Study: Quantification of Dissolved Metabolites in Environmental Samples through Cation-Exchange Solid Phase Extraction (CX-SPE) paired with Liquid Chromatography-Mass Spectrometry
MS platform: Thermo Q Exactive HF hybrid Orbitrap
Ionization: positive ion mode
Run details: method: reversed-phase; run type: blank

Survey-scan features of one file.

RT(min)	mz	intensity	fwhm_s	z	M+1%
0.68	309.986	1.5e5	2	-	-
0.68	717.083	1.5e5	2	-	-
0.68	591.821	1.5e5	2	-	-
0.68	643.834	4.9e5	2	-	-
0.68	718.837	4.7e5	2	-	-
0.68	589.824	4.2e5	2	-	-
0.68	657.811	4.0e5	2	-	-
0.68	725.799	3.6e5	1	-	-
0.68	711.822	3.4e5	2	-	-
0.68	779.809	3.3e5	1	-	-
0.68	649.095	2.1e5	2	-	-
0.68	387.859	2.1e5	1	-	-
0.68	317.874	1.9e5	2	-	-
0.68	455.846	1.9e5	2	-	-
0.68	422.922	1.7e5	2	-	-
0.68	254.082	1.2e5	2	-	-
0.69	794.802	5.1e5	2	-	-
0.69	453.849	4.5e5	2	-	-
0.69	521.837	4.4e5	2	-	-
0.69	258.899	3.9e5	2	-	-
0.69	871.802	3.9e5	1	-	-
0.69	513.121	3.9e5	3	-	-
0.69	385.861	3.7e5	2	-	-
0.69	524.850	2.6e5	2	-	-
0.69	612.858	2.3e5	1	-	-
0.69	660.825	2.3e5	1	-	-
0.69	394.874	2.1e5	2	-	-
0.69	714.839	2.0e5	1	-	-
0.69	448.886	1.9e5	1	-	-
0.69	326.887	1.9e5	1	-	-
0.69	380.898	1.9e5	2	-	-
0.69	665.833	1.8e5	1	-	-
0.69	203.053	1.7e5	4	-	-
0.69	122.925	1.7e5	2	-	-
0.69	462.862	1.7e5	2	-	-
0.69	796.801	1.6e5	1	-	-
0.69	597.846	1.6e5	1	-	-
0.69	862.790	5.1e5	1	-	-
0.69	769.807	5.0e5	1	-	-
0.69	441.887	3.6e5	2	-	-
0.69	148.993	3.3e5	3	-	-
0.69	509.874	3.0e5	2	-	-
0.69	139.915	2.8e5	2	-	-
0.69	261.914	2.7e5	2	-	-
0.69	811.792	2.5e5	1	-	-
0.69	674.801	2.5e5	2	-	-
0.69	742.789	2.4e5	1	-	-
0.69	275.889	2.4e5	2	-	-
0.69	606.814	2.4e5	1	-	-
0.69	728.812	2.3e5	2	-	-
0.69	411.864	2.3e5	1	-	-
0.69	592.837	2.2e5	1	-	-
0.69	879.780	1.8e5	1	-	-
0.69	304.895	1.7e5	2	-	-
0.70	607.830	3.9e5	2	-	-
0.70	128.068	3.8e5	2	-	-
0.70	675.817	3.5e5	2	-	-
0.70	373.899	3.2e5	2	-	-
0.70	743.804	3.1e5	1	-	-
0.70	456.862	2.9e5	2	-	-
0.70	470.839	2.4e5	2	-	-
0.70	538.827	2.3e5	2	-	-
0.70	402.852	2.0e5	2	-	-
0.70	286.947	1.8e5	2	-	-
0.70	191.104	1.7e5	5	-	-
0.70	213.110	4.9e5	6	-	-
0.70	556.833	4.2e5	1	-	-
0.70	178.059	4.0e5	1	-	-
0.70	530.111	3.6e5	2	-	-
0.70	320.887	3.5e5	2	-	-
0.70	514.849	3.5e5	1	-	-
0.70	388.875	3.4e5	2	-	-
0.70	624.820	3.3e5	1	-	-
0.70	237.925	3.0e5	2	-	-
0.70	598.098	2.9e5	2	-	-
0.70	650.823	2.7e5	1	-	-
0.70	390.890	2.7e5	1	-	-
0.70	458.877	2.1e5	1	-	-
0.70	334.864	1.9e5	1	-	-
0.70	125.939	1.5e5	2	-	-
0.70	249.887	1.4e5	2	-	-
0.70	109.971	1.3e5	2	-	-
0.70	343.979	1.0e5	1	-	-
0.70	213.146	9.5e4	3	-	-
0.71	111.021	3.9e5	1	-	-
0.71	139.988	3.8e5	1	-	-
0.71	322.902	3.8e5	1	-	-
0.71	446.861	3.8e5	1	-	-
0.71	115.964	2.7e5	1	-	-
0.71	407.880	2.5e5	1	-	-
0.71	113.108	2.2e5	2	-	-
0.71	164.079	2.2e5	3	-	-
0.71	298.957	1.3e5	1	-	-
0.71	291.871	1.2e5	2	-	-
0.71	141.027	1.1e5	1	-	-
0.71	548.829	5.1e5	1	-	-
0.71	252.900	4.7e5	2	-	-
0.71	675.791	4.3e5	1	-	-
0.71	507.833	4.2e5	1	-	-
0.71	393.839	3.9e5	2	-	-
0.71	308.862	3.7e5	2	-	-
0.71	436.832	3.7e5	2	-	-
0.71	632.079	3.6e5	2	-	-
0.71	521.810	3.4e5	2	-	-
0.71	249.898	3.2e5	2	-	-
0.71	334.876	2.8e5	2	-	-
0.71	339.892	2.8e5	1	-	-
0.71	310.859	2.7e5	2	-	-
0.71	606.787	2.6e5	1	-	-
0.71	303.938	2.4e5	2	-	-
0.71	388.915	2.3e5	2	-	-
0.71	152.029	2.3e5	5	-	-
0.71	633.806	2.2e5	3	-	-
0.71	563.794	2.2e5	1	-	-
0.71	717.056	2.1e5	2	-	-
0.71	461.120	2.1e5	2	-	-
0.71	167.922	2.1e5	2	-	-
0.71	520.082	2.0e5	1	-	-
0.71	210.964	2.0e5	2	-	-
0.71	254.915	1.9e5	2	-	-
0.71	480.814	1.9e5	1	-	-
0.71	446.931	1.8e5	1	-	-
0.71	160.108	1.7e5	1	-	-
0.71	379.150	1.7e5	4	-	-
0.71	365.105	1.6e5	4	-	-
0.71	312.903	1.4e5	2	-	-
0.71	374.948	1.4e5	1	-	-
0.71	605.060	1.3e5	2	-	-
0.71	182.970	1.3e5	4	-	-
0.71	690.037	1.1e5	1	-	-
0.71	478.097	1.1e5	2	-	-
0.71	218.960	1.1e5	2	-	-
0.71	180.895	9.2e4	2	-	-
0.71	156.077	9.0e4	4	-	-
0.71	589.809	9.0e4	2	-	-
0.71	563.075	7.7e4	1	-	-
0.71	155.154	7.4e4	4	-	-
0.72	356.883	3.9e5	2	-	-
0.72	360.969	3.9e5	2	-	-
0.72	121.966	3.7e5	8	-	-
0.72	142.948	3.6e5	3	-	-
0.72	441.860	3.4e5	2	-	-
0.72	361.953	3.3e5	2	-	-
0.72	289.970	2.4e5	2	-	-
0.72	419.853	2.3e5	2	-	-
0.72	271.905	2.2e5	2	-	-
0.72	445.947	2.2e5	2	-	-
0.72	236.939	2.1e5	3	-	-
0.72	435.104	2.0e5	2	-	-
0.72	103.956	1.8e5	4	-	-
0.72	504.831	1.6e5	2	-	-
0.72	526.838	1.6e5	2	-	-
0.72	133.061	1.3e5	5	-	-
0.72	90.092	1.3e5	2	-	-
0.72	546.097	1.2e5	1	-	-
0.72	227.926	1.2e5	2	-	-
0.72	525.855	1.1e5	1	-	-
0.72	147.076	1.0e5	4	-	-
0.72	611.816	1.0e5	2	-	-
0.72	285.913	7.0e4	2	-	-
0.72	355.900	4.1e5	2	-	-
0.72	95.019	3.6e5	7	-	-
0.72	375.038	2.8e5	2	-	-
0.72	440.877	2.2e5	2	-	-
0.72	161.092	2.0e5	2	-	-
0.72	130.047	2.0e5	2	-	-
0.72	391.284	1.8e5	148	-	-
0.72	162.076	1.5e5	3	-	-
0.72	397.019	1.5e5	2	-	-
0.72	148.060	1.4e5	5	-	-
0.72	127.087	1.2e5	2	-	-
0.72	158.081	1.1e5	6	-	-
0.72	223.013	1.0e5	4	-	-
0.72	142.098	1.0e5	2	-	-
0.72	236.149	9.8e4	2	-	-
0.72	439.116	9.5e4	4	-	-
0.72	244.886	7.6e4	2	-	-
0.73	270.922	4.2e5	2	-	-
0.73	91.055	3.7e5	10	-	-
0.73	119.045	2.2e5	3	-	-
0.73	125.032	1.9e5	3	-	-
0.73	199.997	1.9e5	6	-	-
0.73	238.085	1.8e5	3	-	-
0.73	199.960	1.6e5	2	-	-
0.73	134.081	1.4e5	2	-	-
0.73	132.066	1.3e5	5	-	-
0.73	159.076	1.3e5	3	-	-
0.73	337.153	1.2e5	2	-	-
0.73	95.024	1.2e5	3	-	-
0.73	226.971	1.0e5	2	-	-
0.73	110.522	8.2e4	2	-	-
0.73	179.074	8.1e4	2	-	-
0.73	329.864	7.3e4	2	-	-
0.73	164.092	7.2e4	2	-	-
0.73	142.939	4.1e5	4	-	-
0.73	115.087	2.8e5	2	-	-
0.73	199.975	2.6e5	5	-	-
0.73	146.081	2.6e5	2	-	-
0.73	113.035	2.6e5	4	-	-
0.73	202.014	2.5e5	4	-	-
0.73	210.074	2.2e5	4	-	-
0.73	99.092	2.2e5	2	-	-
0.73	217.572	2.2e5	4	-	-
0.73	215.955	2.0e5	3	-	-
0.73	371.187	1.8e5	3	-	-
0.73	166.107	1.6e5	2	-	-
0.73	137.971	1.4e5	4	-	-
0.73	159.063	1.4e5	3	-	-
0.73	139.112	1.3e5	7	-	-
0.73	202.107	1.2e5	5	-	-
0.73	143.107	1.1e5	13	-	-
0.73	134.045	1.0e5	4	-	-
0.73	456.106	9.1e4	2	-	-
0.73	123.081	8.1e4	8	-	-
0.73	260.151	7.6e4	2	-	-
0.73	133.052	6.9e4	2	-	-
0.74	142.976	5.1e5	5	-	-
0.74	225.029	4.9e5	5	-	-
0.74	171.113	3.6e5	2	-	-
0.74	122.060	3.0e5	3	-	-
0.74	128.057	1.5e5	2	-	-
0.74	181.646	1.4e5	1	-	-
0.74	150.965	1.2e5	4	-	-
0.74	186.185	1.2e5	54	-	-
0.74	109.065	1.1e5	4	-	-
0.74	179.064	9.0e4	17	-	-
0.74	167.107	8.3e4	11	-	-
0.74	175.108	7.1e4	4	-	-
0.74	130.086	3.9e5	5	-	-
0.74	170.096	1.9e5	12	-	-
0.74	117.049	1.6e5	2	-	-
0.74	125.096	1.4e5	6	-	-
0.74	157.061	1.4e5	5	-	-
0.74	119.961	1.3e5	4	-	-
0.74	132.077	1.3e5	4	-	-
0.74	115.948	1.3e5	5	-	-
0.74	261.981	1.2e5	4	-	-
0.74	170.092	9.4e4	4	-	-
0.74	213.277	9.2e4	21	-	-
0.74	181.191	9.2e4	4	-	-
0.74	122.097	8.2e4	9	-	-
0.74	228.232	7.7e4	106	-	-
0.74	130.065	7.2e4	10	-	-
0.75	124.087	4.0e5	6	-	-
0.75	129.066	3.5e5	5	-	-
0.75	178.998	1.1e5	5	-	-
0.75	119.086	1.0e5	9	-	-
0.75	168.025	9.2e4	4	-	-
0.75	190.107	8.2e4	6	-	-
0.75	230.085	1.9e5	23	-	-
0.75	232.027	1.4e5	3	-	-
0.75	213.976	1.4e5	3	-	-
0.75	176.092	1.2e5	4	-	-
0.75	134.118	1.0e5	2	-	-
0.75	187.006	1.0e5	3	-	-
0.75	171.055	7.7e4	8	-	-
0.75	151.039	7.2e4	4	-	-
0.75	193.989	6.8e4	6	-	-
0.76	131.082	4.4e5	2	-	-
0.76	162.112	3.9e5	6	1	13
0.76	122.547	2.3e5	8	-	-
0.76	309.106	1.8e5	2	-	-
0.76	315.986	1.5e5	1	-	-
0.76	204.033	1.5e5	4	-	-
0.76	144.138	1.4e5	28	-	-
0.76	153.055	1.2e5	34	-	-
0.76	168.065	1.1e5	2	-	-
0.76	155.992	7.9e4	8	-	-
0.76	290.955	7.5e4	1	-	-
0.76	169.122	1.1e5	21	-	-
0.76	153.127	8.9e4	11	-	-
0.76	148.953	8.2e4	7	-	-
0.76	135.010	8.0e4	2	-	-
0.76	112.100	7.7e4	2	-	-
0.76	144.992	7.7e4	2	-	-
0.77	361.016	4.4e5	2	-	-
0.77	119.992	3.9e5	4	-	-
0.77	165.988	2.9e5	5	-	-
0.77	180.380	2.2e5	4	-	-
0.77	181.646	2.0e5	3	-	-
0.77	142.086	1.6e5	6	-	-
0.77	114.067	1.6e5	4	-	-
0.77	195.994	1.4e5	10	-	-
0.77	201.990	1.3e5	3	-	-
0.77	186.019	1.2e5	3	-	-
0.77	356.059	1.2e5	3	-	-
0.77	168.066	1.1e5	3	-	-
0.77	104.968	1.0e5	4	-	-
0.77	159.055	9.9e4	11	-	-
0.77	187.003	9.8e4	5	-	-
0.77	274.038	9.4e4	2	-	-
0.77	114.964	8.3e4	8	-	-
0.77	140.951	8.3e4	4	-	-
0.77	221.154	7.3e4	7	-	-
0.77	108.045	6.8e4	11	-	-
0.77	158.000	4.1e5	3	-	-
0.77	143.032	3.1e5	2	-	-
0.77	100.937	3.1e5	4	-	-
0.77	382.998	3.0e5	2	-	-
0.77	170.117	2.8e5	2	-	-
0.77	141.066	2.7e5	7	-	-
0.77	160.023	2.7e5	73	-	-
0.77	198.001	2.3e5	5	-	-
0.77	147.031	2.2e5	10	-	-
0.77	207.985	2.2e5	5	-	-
0.77	102.536	2.2e5	9	-	-
0.77	189.980	1.8e5	4	-	-
0.77	110.522	1.6e5	2	-	-
0.77	210.019	1.5e5	7	-	-
0.77	136.018	1.5e5	3	-	-
0.77	192.976	1.3e5	6	-	-
0.77	223.015	1.3e5	3	-	-
0.77	163.001	1.3e5	4	-	-
0.77	171.035	1.3e5	7	-	-
0.77	142.034	1.2e5	6	-	-
0.77	115.051	1.1e5	6	-	-
0.77	174.953	9.6e4	9	-	-
0.77	104.031	9.0e4	8	-	-
0.77	235.169	8.8e4	26	-	-
0.77	165.983	8.1e4	8	-	-
0.77	127.972	7.5e4	2	-	-
0.77	104.107	7.3e4	5	-	-
0.77	164.067	6.9e4	8	-	-
0.77	101.116	6.8e4	9	-	-
0.77	141.983	6.7e4	5	-	-
0.78	130.008	5.2e5	9	-	-
0.78	152.071	4.4e5	7	-	-
0.78	218.967	3.8e5	4	-	-
0.78	172.956	3.3e5	9	-	-
0.78	148.018	3.2e5	9	-	-
0.78	135.003	2.9e5	2	-	-
0.78	339.069	2.7e5	8	-	-
0.78	167.999	2.6e5	6	-	-
0.78	188.563	2.6e5	2	-	-
0.78	135.044	1.7e5	6	-	-
0.78	208.039	1.6e5	8	-	-
0.78	161.012	1.6e5	3	-	-
0.78	220.934	1.4e5	2	-	-
0.78	117.960	1.0e5	4	-	-
0.78	179.023	9.6e4	3	-	-
0.78	194.975	9.0e4	8	-	-
0.78	214.253	8.9e4	4	-	-
0.78	152.036	8.7e4	8	-	-
0.78	191.978	8.4e4	5	-	-
0.78	94.046	8.3e4	6	-	-
0.78	100.510	8.2e4	10	-	-
0.78	152.947	7.9e4	3	-	-
0.78	153.033	7.7e4	9	-	-
0.78	247.013	7.7e4	2	-	-
0.78	171.006	7.6e4	9	-	-
0.78	174.007	7.3e4	2	-	-
0.78	168.992	7.2e4	6	-	-
0.78	110.060	4.7e5	4	-	-
0.78	196.048	2.5e5	8	-	-
0.78	136.994	2.0e5	4	-	-
0.78	143.082	1.8e5	5	-	-
0.78	202.039	1.7e5	2	-	-
0.78	146.081	1.3e5	3	-	-
0.78	255.944	1.3e5	3	-	-
0.78	196.061	1.2e5	6	-	-
0.78	109.023	1.0e5	9	-	-
0.78	171.076	1.0e5	7	-	-
0.78	199.029	1.0e5	9	-	-
0.78	125.002	9.9e4	4	-	-
0.78	156.984	9.6e4	5	-	-
0.78	145.000	7.8e4	8	-	-
0.78	163.075	7.0e4	11	-	-
0.78	111.541	7.0e4	4	-	-
0.78	135.080	7.0e4	11	-	-
0.78	189.060	6.9e4	8	-	-
0.79	218.970	2.1e5	2	-	-
0.79	101.071	1.0e5	6	-	-
0.79	213.925	9.9e4	10	-	-
0.79	195.027	9.8e4	2	-	-
0.79	97.515	9.0e4	8	-	-
0.79	130.056	8.8e4	6	-	-
0.79	105.021	8.7e4	3	-	-
0.79	114.027	8.7e4	3	-	-
0.79	177.958	8.4e4	9	-	-
0.79	185.559	7.8e4	9	-	-
0.79	133.065	7.7e4	7	-	-
0.79	93.513	7.2e4	3	-	-
0.79	125.038	6.7e4	8	-	-
0.79	116.107	4.7e5	7	-	-
0.79	130.050	4.6e5	3	-	-
0.79	212.074	4.1e5	36	-	-
0.79	295.006	1.7e5	3	-	-
0.79	336.033	1.0e5	2	-	-
0.79	340.155	9.6e4	3	-	-
0.79	99.014	7.9e4	3	-	-
0.79	114.967	7.7e4	9	-	-
0.79	177.552	7.6e4	4	-	-
0.79	194.081	6.7e4	3	-	-
0.80	397.020	4.3e5	3	-	-
0.80	171.993	3.5e5	10	-	-
0.80	201.033	3.4e5	5	-	-
0.80	140.032	2.2e5	3	-	-
0.80	245.018	1.4e5	3	-	-
0.80	110.522	1.4e5	2	-	-
0.80	229.043	1.0e5	3	-	-
